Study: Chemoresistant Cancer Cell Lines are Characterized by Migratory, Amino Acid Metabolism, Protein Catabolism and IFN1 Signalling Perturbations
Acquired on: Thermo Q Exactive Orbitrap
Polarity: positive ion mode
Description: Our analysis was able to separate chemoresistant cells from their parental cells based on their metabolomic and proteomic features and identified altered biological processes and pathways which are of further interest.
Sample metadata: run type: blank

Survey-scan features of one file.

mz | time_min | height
128.9342 | 16.39 | 1.3e6
128.9404 | 16.48 | 1.6e6
146.1653 | 16.51 | 1.4e6
362.2413 | 16.65 | 7.2e6
395.2153 | 16.76 | 1.8e6
352.2533 | 16.77 | 2.3e6
362.7427 | 16.79 | 3.2e6
144.9978 | 16.83 | 2.0e6
145.0027 | 16.88 | 1.6e6
351.2503 | 16.89 | 2.2e7
235.9130 | 16.97 | 7.5e7
144.9628 | 16.97 | 2.4e6
144.9728 | 16.98 | 3.1e6
145.0049 | 17.00 | 1.7e6
147.9775 | 17.04 | 1.7e6
144.9665 | 17.06 | 2.4e6
145.0011 | 17.06 | 2.1e6
144.9594 | 17.26 | 1.8e6
146.9683 | 17.27 | 1.4e6
145.0042 | 17.30 | 2.2e6
233.9148 | 17.32 | 8.8e7
326.8437 | 17.32 | 1.1e7
192.8877 | 17.32 | 5.0e6
194.8858 | 17.32 | 4.6e6
415.7767 | 17.32 | 2.7e6
144.9977 | 17.32 | 2.5e6
237.9111 | 17.41 | 1.7e7
144.9870 | 17.41 | 6.0e6
411.7800 | 17.41 | 2.0e6
144.9941 | 17.42 | 3.6e6
324.8455 | 17.44 | 2.2e7
146.9852 | 17.44 | 3.0e6
328.8419 | 17.44 | 1.6e6
283.8179 | 17.44 | 1.6e6
413.7780 | 17.45 | 3.4e6
144.9664 | 17.50 | 1.6e6
144.9916 | 17.53 | 4.1e6
146.9896 | 17.53 | 2.0e6
236.9170 | 17.54 | 4.1e6
244.8785 | 17.54 | 2.5e6
323.8507 | 17.54 | 1.3e6
144.9867 | 17.56 | 6.7e6
145.0017 | 17.56 | 2.4e6
196.8843 | 17.56 | 1.3e6
144.9585 | 17.59 | 1.6e6
228.1790 | 17.61 | 5.6e6
144.9662 | 17.67 | 1.4e6
146.9925 | 17.68 | 1.6e6
227.1754 | 17.70 | 4.3e7
322.8473 | 17.70 | 1.7e7
471.3750 | 17.70 | 2.5e6
242.8806 | 17.70 | 2.3e6
162.9846 | 17.70 | 1.6e6
340.2593 | 17.71 | 8.8e7
454.3468 | 17.71 | 1.2e7
144.9621 | 17.71 | 2.9e6
123.9645 | 17.71 | 2.9e6
144.9665 | 17.71 | 2.0e6
121.9583 | 17.73 | 1.4e6
145.0052 | 17.74 | 2.1e6
340.7609 | 17.82 | 3.5e7
144.9276 | 17.84 | 3.7e6
455.3496 | 17.84 | 2.1e6
106.0865 | 17.84 | 1.5e6
453.3436 | 17.85 | 4.2e7
188.1758 | 17.90 | 4.8e6
94.9297 | 17.93 | 2.9e6
144.9658 | 17.96 | 2.3e6
341.7639 | 18.00 | 1.8e6
696.5374 | 18.00 | 1.6e6
679.5109 | 18.02 | 9.9e6
470.3702 | 18.05 | 8.6e6
145.0050 | 18.06 | 1.4e6
96.9279 | 18.13 | 2.5e6
162.8996 | 18.14 | 1.4e6
216.8678 | 18.16 | 2.4e6
160.9015 | 18.17 | 9.3e6
144.9728 | 18.19 | 2.1e6
96.9278 | 18.20 | 3.7e6
298.8134 | 18.26 | 2.1e6
144.9628 | 18.31 | 1.9e6
252.0478 | 18.35 | 1.9e6
359.7389 | 18.37 | 4.0e6
360.8138 | 18.37 | 1.5e6
96.9279 | 18.38 | 5.8e6
478.7426 | 18.38 | 3.4e6
492.3029 | 18.38 | 2.8e6
718.4703 | 18.38 | 2.0e6
176.8693 | 18.40 | 2.0e6
540.7436 | 18.41 | 3.6e6
265.1312 | 18.43 | 5.3e6
411.1889 | 18.43 | 2.6e6
250.0509 | 18.44 | 1.5e7
232.8417 | 18.44 | 1.1e7
338.8319 | 18.44 | 1.0e7
359.2372 | 18.44 | 9.7e6
370.7534 | 18.44 | 3.6e6
576.7004 | 18.44 | 2.8e6
94.9298 | 18.46 | 3.8e7
491.2996 | 18.46 | 1.0e7
640.6992 | 18.46 | 4.7e6
378.7858 | 18.46 | 4.6e6
678.6546 | 18.46 | 2.2e6
876.5676 | 18.46 | 1.6e6
176.8754 | 18.47 | 1.1e8
276.8315 | 18.47 | 1.4e7
438.7883 | 18.47 | 9.4e6
476.7443 | 18.47 | 7.6e6
740.6552 | 18.47 | 3.1e6
372.7516 | 18.47 | 1.9e6
168.9226 | 18.47 | 1.7e6
778.6103 | 18.47 | 1.4e6
96.9279 | 18.49 | 6.1e6
717.4670 | 18.49 | 5.1e6
138.9196 | 18.49 | 5.0e6
278.8295 | 18.49 | 4.1e6
838.6122 | 18.49 | 3.2e6
145.0014 | 18.49 | 2.3e6
238.8757 | 18.49 | 2.3e6
360.2386 | 18.49 | 1.6e6
144.9668 | 18.49 | 1.5e6
376.7877 | 18.50 | 1.3e7
638.7006 | 18.50 | 9.1e6
416.7418 | 18.50 | 1.5e6
938.5700 | 18.50 | 1.4e6
538.7451 | 18.52 | 7.5e6
440.7866 | 18.52 | 3.4e6
180.8716 | 18.52 | 2.1e6
177.8787 | 18.52 | 1.7e6
178.8734 | 18.53 | 2.5e7
316.7853 | 18.53 | 4.8e6
676.6559 | 18.53 | 3.4e6
314.7872 | 18.55 | 1.2e7
414.7434 | 18.55 | 3.2e6
776.6125 | 18.55 | 1.9e6
578.6990 | 18.55 | 1.5e6
738.6570 | 18.56 | 4.1e6
840.6110 | 18.56 | 2.3e6
452.6987 | 18.56 | 1.5e6
234.8398 | 18.69 | 3.5e6
144.9630 | 18.70 | 2.1e6
96.9279 | 18.78 | 5.6e6
96.9279 | 18.93 | 4.6e6
144.9604 | 18.99 | 1.5e6
145.0029 | 19.07 | 1.8e6
144.9642 | 19.08 | 1.8e6
96.9279 | 19.17 | 3.7e6
144.9640 | 19.26 | 2.0e6
145.0044 | 19.28 | 1.6e6
144.9727 | 19.29 | 2.4e6
680.5140 | 19.35 | 4.7e6
373.2331 | 19.38 | 1.0e7
144.9977 | 19.41 | 1.9e6
144.9593 | 19.45 | 1.7e6
145.0020 | 19.46 | 1.5e6
453.8454 | 19.49 | 2.0e6
96.9279 | 19.60 | 1.8e6
599.4015 | 19.77 | 1.3e6
374.2365 | 19.78 | 2.4e6
144.9637 | 19.80 | 1.7e6
145.0025 | 19.95 | 1.5e6
146.9897 | 20.03 | 1.4e6
118.0864 | 20.21 | 7.0e6
145.0043 | 20.24 | 1.5e6
144.9727 | 20.24 | 1.4e6
146.9852 | 20.29 | 1.6e6
224.1282 | 20.32 | 2.6e6
341.7638 | 20.32 | 1.8e6
144.9276 | 20.32 | 1.8e6
145.1337 | 20.33 | 2.1e6
276.7278 | 20.33 | 1.9e6
194.1177 | 20.47 | 1.5e6
162.9846 | 20.64 | 2.4e6
145.0020 | 20.64 | 1.4e6
164.9816 | 20.93 | 1.4e6
146.9850 | 20.99 | 1.4e6
128.9536 | 21.00 | 8.9e6
351.2502 | 21.00 | 3.7e6
475.3258 | 21.00 | 3.2e6
144.9276 | 21.00 | 2.9e6
168.9462 | 21.00 | 1.5e6
343.6460 | 21.29 | 2.5e6
141.1136 | 21.44 | 1.7e6
343.1446 | 21.46 | 7.4e6
123.9550 | 25.81 | 1.7e6
121.9581 | 25.83 | 2.9e6
212.0872 | 25.83 | 1.8e6
212.0874 | 26.04 | 1.8e6
212.0873 | 26.71 | 1.8e6
171.1130 | 27.01 | 2.6e6
209.9150 | 27.01 | 1.6e6
211.9132 | 27.01 | 1.5e6
274.9317 | 27.01 | 1.4e6
300.8458 | 27.01 | 1.3e6
411.7800 | 27.02 | 3.1e6
212.8971 | 27.02 | 2.4e6
132.9648 | 27.04 | 6.7e6
210.8990 | 27.04 | 2.7e6
502.7112 | 27.04 | 2.0e6
187.8829 | 27.04 | 1.6e6
